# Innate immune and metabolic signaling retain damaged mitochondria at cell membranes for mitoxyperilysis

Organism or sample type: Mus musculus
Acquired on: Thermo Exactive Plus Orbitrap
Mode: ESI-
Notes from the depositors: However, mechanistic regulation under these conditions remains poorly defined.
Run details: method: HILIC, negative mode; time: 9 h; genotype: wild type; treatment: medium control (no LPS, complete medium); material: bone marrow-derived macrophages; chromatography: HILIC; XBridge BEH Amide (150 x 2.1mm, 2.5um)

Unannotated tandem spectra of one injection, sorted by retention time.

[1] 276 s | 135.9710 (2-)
135.9711 = 100
80.9650 = 6
105.9603 = 3
82.9608 = 3
109.9421 = 2

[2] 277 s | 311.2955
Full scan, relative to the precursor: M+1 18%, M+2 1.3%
311.2959 = 100
91.6331 = 1

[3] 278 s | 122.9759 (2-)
122.9759 = 100
79.9571 = 56
94.9808 = 51
64.9698 = 3

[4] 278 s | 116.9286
116.9287 = 100
99.9259 = 12

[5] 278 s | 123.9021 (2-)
123.9022 = 100
79.9571 = 4
95.9803 = 2
95.9843 = 2
94.9809 = 1
80.9565 = 1

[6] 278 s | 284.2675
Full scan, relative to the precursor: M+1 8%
284.2679 = 100

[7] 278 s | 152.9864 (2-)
120.9602 = 100
152.9865 = 85
79.9571 = 32
76.9700 = 13

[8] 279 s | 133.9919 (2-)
80.9650 = 100
133.9919 = 43

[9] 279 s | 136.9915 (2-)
136.9915 = 100
79.9571 = 42
64.9698 = 8
73.0292 = 4
59.0133 = 3

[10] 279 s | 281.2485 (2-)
281.2488 = 100
79.9570 = 2
96.9600 = 1
241.0819 = 1

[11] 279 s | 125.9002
125.8999 = 100
125.9290 = 32

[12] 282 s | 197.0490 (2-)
197.0492 = 100
94.9809 = 14
79.9571 = 6
165.0228 = 3

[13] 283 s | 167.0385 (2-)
167.0385 = 100
79.9571 = 18
108.9965 = 6
151.0068 = 4
80.9649 = 1
132.8678 = 1
106.4718 = 1
159.4496 = 1

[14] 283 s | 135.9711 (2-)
135.9711 = 100
80.9650 = 7
82.9608 = 6
91.6322 = 2
105.9606 = 2
109.9421 = 1
79.9571 = 1
151.9552 = 1
50.1534 = 1

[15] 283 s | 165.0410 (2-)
149.0097 = 100
165.0411 = 33
93.0345 = 13
121.0297 = 9
137.0246 = 8
79.9571 = 7
80.9650 = 7
91.6317 = 6

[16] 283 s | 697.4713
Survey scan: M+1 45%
283.2645 = 100

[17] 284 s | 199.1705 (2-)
199.1706 = 100
91.6320 = 6
96.9601 = 6
125.9881 = 2
170.9858 = 2
91.6346 = 2
135.0450 = 1
87.8411 = 1
98.3880 = 1
95.8221 = 1
159.8026 = 1
122.5787 = 1
154.5737 = 1
75.7327 = 1
194.5231 = 1
123.4489 = 1
60.3477 = 1
103.7427 = 1

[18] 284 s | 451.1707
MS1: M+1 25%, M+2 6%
442.7580 = 100
225.0239 = 98
145.0385 = 97
54.0443 = 79
85.0008 = 77
56.9892 = 76

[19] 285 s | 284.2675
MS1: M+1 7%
284.2679 = 100

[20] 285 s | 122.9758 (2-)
122.9759 = 100
79.9571 = 57
94.9809 = 52
64.9698 = 2

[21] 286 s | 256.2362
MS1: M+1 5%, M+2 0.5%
256.2365 = 100

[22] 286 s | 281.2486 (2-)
281.2488 = 100
281.0593 = 1

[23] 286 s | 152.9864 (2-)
120.9602 = 100
152.9865 = 72
79.9571 = 35
76.9700 = 15
96.9602 = 3

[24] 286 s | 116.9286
116.9287 = 100
99.9259 = 12

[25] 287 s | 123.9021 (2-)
123.9022 = 100
79.9572 = 3
95.9841 = 2
94.9808 = 2
91.6339 = 1
95.9802 = 1

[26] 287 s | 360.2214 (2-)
360.2219 = 100
79.9572 = 2
106.9809 = 2
124.0075 = 1
80.9650 = 1

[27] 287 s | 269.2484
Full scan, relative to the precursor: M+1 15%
269.2487 = 100

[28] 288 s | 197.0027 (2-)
197.0029 = 100
133.0409 = 10
117.0459 = 6
94.9808 = 5
79.9570 = 3
165.0228 = 1

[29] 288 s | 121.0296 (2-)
121.0296 = 100
93.0346 = 3
76.9700 = 3
91.6331 = 2
92.0268 = 1

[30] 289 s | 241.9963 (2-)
218.9763 = 100
252.0211 = 45
203.9655 = 35
237.0215 = 31
79.9571 = 22
208.0077 = 14
197.9868 = 14
241.9965 = 10
140.0036 = 7
219.9796 = 7
185.0154 = 6

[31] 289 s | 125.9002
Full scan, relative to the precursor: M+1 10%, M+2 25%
125.8999 = 100
125.9290 = 29

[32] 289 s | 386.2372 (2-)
386.2376 = 100
79.9572 = 4
106.9810 = 1
80.9649 = 1
124.0075 = 1
401.9570 = 1
91.6332 = 1
121.7792 = 1
241.4219 = 1
234.5797 = 1
105.6080 = 1
351.4106 = 1
66.2178 = 1
309.8187 = 1
166.4313 = 1
266.5044 = 1
148.0263 = 1
138.4530 = 1

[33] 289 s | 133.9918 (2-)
80.9650 = 100
133.9919 = 45

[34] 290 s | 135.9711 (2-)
135.9711 = 100
80.9649 = 6
109.9421 = 2
82.9608 = 2
105.9606 = 1
91.6331 = 1

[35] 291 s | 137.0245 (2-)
93.0346 = 100
137.0246 = 70
79.9571 = 9

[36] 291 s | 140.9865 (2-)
140.9865 = 100
96.9601 = 23
122.9760 = 12
59.0132 = 2
94.9808 = 1
91.6317 = 1
96.3488 = 1

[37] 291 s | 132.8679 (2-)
132.8680 = 100
89.1990 = 1
151.7061 = 1
91.6105 = 1
68.9954 = 1
56.0118 = 1
114.9944 = 1
121.5742 = 1
129.5927 = 1
79.5419 = 1
64.4698 = 1
55.2973 = 1
51.4826 = 1
65.6591 = 1
50.6034 = 1
50.3119 = 1

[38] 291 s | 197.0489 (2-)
133.0409 = 100
117.0459 = 63
197.0490 = 38
79.9570 = 9
94.9808 = 5

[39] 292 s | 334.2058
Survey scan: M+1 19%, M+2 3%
334.2062 = 100
106.9810 = 2
124.0076 = 2
79.9572 = 2
80.9650 = 1

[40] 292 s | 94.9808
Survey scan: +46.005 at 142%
94.9808 = 100
79.9571 = 31

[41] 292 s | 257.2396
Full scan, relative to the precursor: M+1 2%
257.2394 = 100
197.0037 = 1
180.9619 = 1
167.1084 = 1
55.9928 = 1

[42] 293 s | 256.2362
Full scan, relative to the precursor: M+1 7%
256.2365 = 100

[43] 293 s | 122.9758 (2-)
122.9759 = 100
79.9571 = 58
94.9808 = 53
64.9698 = 2

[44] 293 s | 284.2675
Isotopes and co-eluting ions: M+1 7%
284.2679 = 100

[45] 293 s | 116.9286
116.9287 = 100
99.9259 = 11

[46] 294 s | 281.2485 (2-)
281.2488 = 100
96.9601 = 1
79.9570 = 1

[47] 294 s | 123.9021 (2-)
123.9022 = 100
79.9571 = 3
94.9808 = 2
95.9842 = 1
95.9802 = 1
80.9565 = 1

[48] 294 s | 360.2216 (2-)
360.2220 = 100
79.9571 = 3
106.9808 = 1
124.0073 = 1
80.9651 = 1
91.6320 = 1
289.0820 = 1
221.4321 = 1
87.0392 = 1
103.0684 = 1
69.2621 = 1
197.9841 = 1

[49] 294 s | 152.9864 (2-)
120.9602 = 100
152.9865 = 88
79.9571 = 35
76.9700 = 14
96.9602 = 8

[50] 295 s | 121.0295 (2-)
121.0296 = 100
93.0346 = 3
76.9700 = 1
92.0265 = 1

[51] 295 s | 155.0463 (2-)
155.0464 = 100
140.0229 = 16
113.0610 = 6
95.0502 = 4
137.0609 = 2
96.9602 = 1
122.9560 = 1
123.0202 = 1
143.7962 = 1

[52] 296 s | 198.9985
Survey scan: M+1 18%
198.9987 = 100
133.0408 = 12
117.0459 = 8
96.9600 = 3
170.9859 = 1
81.9529 = 1

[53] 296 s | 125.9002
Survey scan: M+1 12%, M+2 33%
125.9000 = 100
91.6324 = 2

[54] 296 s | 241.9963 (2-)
218.9765 = 100
252.0210 = 52
203.9655 = 40
237.0217 = 39
79.9569 = 21
197.9869 = 19
208.0077 = 13
241.9963 = 10
140.0038 = 6
91.6322 = 5
185.0156 = 4
155.9891 = 4
155.0148 = 4
236.0135 = 4
253.0245 = 4

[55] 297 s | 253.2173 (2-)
253.2175 = 100
96.9601 = 1
224.7698 = 1
88.0431 = 1
96.0118 = 1
122.9561 = 1
73.1894 = 1
140.2435 = 1
81.5149 = 1
179.4183 = 1
69.9479 = 1
80.4056 = 1
58.3567 = 1
78.8893 = 1
69.6795 = 1
73.9321 = 1
69.8365 = 1
54.8188 = 1

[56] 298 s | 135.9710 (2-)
135.9712 = 100
80.9650 = 8
105.9604 = 2
109.9420 = 1
79.9572 = 1
78.5629 = 1

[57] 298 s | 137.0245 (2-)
93.0346 = 100
137.0246 = 80
79.9572 = 6

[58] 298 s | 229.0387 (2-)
229.0390 = 100
96.9602 = 34
122.9758 = 2
79.9570 = 1
238.1657 = 1

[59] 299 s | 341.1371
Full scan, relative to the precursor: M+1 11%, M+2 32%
267.1235 = 100
113.0612 = 35
312.0678 = 24
297.9857 = 24
236.0605 = 22
122.1611 = 21
124.9845 = 21
205.1652 = 20
63.9816 = 19

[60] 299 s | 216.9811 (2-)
137.0246 = 100
93.0346 = 20
131.0352 = 17
216.9814 = 10
96.9601 = 5
79.9570 = 4
